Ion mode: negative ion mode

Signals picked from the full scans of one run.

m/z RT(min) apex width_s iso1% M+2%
479.318 17.08 2.3e2 4 29 -
405.271 17.08 1.1e2 6 32 -
805.625 17.10 6.6e1 32 - -
218.829 17.10 5.4e1 5 - -
697.518 17.11 7.0e1 8 - -
113.927 17.11 5.6e1 33 - -
218.825 17.14 4.9e1 5 - -
481.332 17.15 3.2e2 6 40 -
135.896 17.15 4.2e1 13 - -
452.364 17.18 1.9e2 4 - -
451.354 17.19 6.1e2 3 - -
797.564 17.20 3.5e1 4 - -
683.506 17.22 3.5e1 6 - -
405.269 17.23 1.2e2 7 25 -
805.622 17.25 8.0e1 7 64 -
485.285 17.25 3.4e1 8 - -
669.523 17.26 2.1e2 5 52 -
479.353 17.26 1.3e2 4 36 -
697.494 17.27 3.4e1 3 - -
134.893 17.28 2.8e2 51 - -
101.933 17.28 5.1e1 63 - -
405.269 17.32 1.2e2 3 - -
234.819 17.33 5.4e1 3 - -
117.926 17.33 5.3e1 30 - -
200.857 17.34 1.3e2 19 - -
199.852 17.34 8.9e1 29 - -
100.932 17.36 2.6e2 156 - -
112.985 17.36 1.3e2 94 - -
806.631 17.36 5.0e1 17 - -
698.523 17.36 4.3e1 4 - -
699.500 17.38 5.8e1 6 - -
697.514 17.39 9.5e1 7 - -
218.824 17.41 4.4e1 6 21 -
451.338 17.43 6.2e1 5 - -
467.317 17.44 5.9e1 5 - -
807.629 17.44 3.4e1 9 - -
234.820 17.45 6.0e1 8 - -
135.895 17.47 4.2e1 24 - -
485.293 17.47 3.4e1 6 - -
819.531 17.48 6.6e1 3 58 -
